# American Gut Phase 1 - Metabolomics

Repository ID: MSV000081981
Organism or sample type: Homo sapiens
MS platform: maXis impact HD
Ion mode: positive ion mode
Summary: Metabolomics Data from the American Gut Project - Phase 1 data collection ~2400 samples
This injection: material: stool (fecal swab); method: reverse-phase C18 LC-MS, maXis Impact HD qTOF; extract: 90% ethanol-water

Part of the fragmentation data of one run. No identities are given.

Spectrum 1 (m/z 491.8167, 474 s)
80.0498:41 85.1000:34 89.0571:99 133.0849:155 134.0890:34 161.9335:36 166.0855:51 177.1084:99 227.2023:127 229.1329:35 239.1428:37 297.2791:132 311.2424:48 311.2932:999 312.2947:178 313.3020:43 372.2807:40 391.3291:35 433.2597:47 465.8534:35 477.3661:41 489.7918:41

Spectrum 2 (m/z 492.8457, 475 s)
80.0540:21 89.0583:260 95.0847:27 102.0658:27 131.0680:35 133.0841:119 151.0683:26 155.0986:72 171.1362:39 177.1085:58 183.1756:25 221.1359:61 227.1984:27 267.2682:59 278.1147:25 297.2754:66 309.1902:44 311.2931:999 312.2962:206 362.2383:37 373.3070:24 464.8041:29

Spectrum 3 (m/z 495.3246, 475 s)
85.1000:18 89.0584:179 133.0844:195 146.0954:16 155.1000:27 177.1129:167 199.1306:30 221.1394:41 265.1693:26 267.2699:31 309.1925:22 311.2935:824 312.2967:221 313.2971:22 495.3229:999

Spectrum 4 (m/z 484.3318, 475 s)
88.0516:26 89.0580:78 97.0996:32 109.0996:52 111.1087:50 123.1132:24 133.0862:33 155.0664:21 171.1416:23 177.1144:39 214.1595:47 232.1234:37 240.8872:22 267.2788:24 290.2819:20 311.2943:999 312.2979:174 313.2771:33 351.2059:35 351.7037:21 481.5550:22 482.3687:79

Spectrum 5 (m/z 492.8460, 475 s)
89.0578:153 90.0627:27 111.1159:29 123.1157:25 131.0670:29 133.0850:180 175.0968:24 177.1109:145 199.1702:29 221.1391:44 267.2677:30 297.2814:87 311.2928:999 312.2991:272 313.3005:47 327.1999:33 343.7505:22 365.2567:23 372.2734:27 475.4041:22 484.2972:22 485.9164:23

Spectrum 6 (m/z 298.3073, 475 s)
81.0691:69 110.0990:44 157.8979:45 169.1567:38 186.8942:55 192.8802:62 195.0623:40 227.0413:33 256.2617:872 257.2021:33 257.2637:115 296.3350:50 298.3116:999

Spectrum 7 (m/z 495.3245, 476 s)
80.0544:16 85.0988:18 89.0583:119 124.0801:24 133.0841:111 155.0963:28 175.0934:21 177.1102:102 177.1635:16 199.1222:22 221.1393:45 222.1449:19 239.1549:15 265.1674:26 267.2619:15 311.2934:727 312.2985:177 313.3015:18 495.3229:999

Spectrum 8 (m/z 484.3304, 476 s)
85.0988:50 89.0591:96 94.0789:26 123.1225:21 125.0504:26 133.0845:36 134.0956:22 144.0775:51 171.1362:50 177.1111:39 179.1768:22 188.0776:21 188.1035:48 267.2695:118 311.2936:999 312.2982:238 313.2958:25 351.2047:23 351.6989:23 437.2360:38 481.2569:32 482.4000:24

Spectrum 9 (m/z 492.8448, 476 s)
85.1017:27 89.0576:65 127.1451:27 133.0836:163 170.0679:26 177.1102:133 188.1053:33 199.1264:27 210.1157:28 233.2318:42 236.1528:27 255.2323:42 267.2695:30 297.2759:34 307.1135:27 311.2090:27 311.2955:999 312.3029:187 441.2696:36 484.3411:44 484.8433:30 485.3557:30

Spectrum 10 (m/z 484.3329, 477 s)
89.0592:73 95.0720:28 97.1030:45 111.1163:33 124.0811:38 133.0835:108 144.0763:49 166.0912:88 171.0202:30 188.0997:39 193.1878:30 227.1995:34 231.1965:38 267.2692:104 311.2943:999 312.2956:314 313.2940:59 351.2036:41 481.2593:30 481.3147:31 482.3952:39 484.3258:37

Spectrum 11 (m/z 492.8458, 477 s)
85.0499:30 89.0607:118 133.0860:241 134.0861:30 188.0991:39 199.1268:31 199.1701:36 217.1006:42 221.1402:65 227.1972:38 255.2363:67 261.1274:33 267.2681:36 310.9554:55 311.2482:52 311.2943:999 312.2560:35 312.2959:120 313.3020:38 353.2094:35 484.3439:37 489.8703:30

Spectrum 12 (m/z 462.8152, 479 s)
83.0833:65 87.0791:58 98.9800:68 133.0670:98 133.0871:153 163.1282:98 178.1121:108 179.1808:85 188.1045:70 191.0862:93 208.0590:63 227.1962:88 267.2680:146 280.9678:85 283.2632:369 284.2609:141 285.2691:146 311.2973:999 312.2926:457 316.2341:68 332.0881:83 401.0645:63
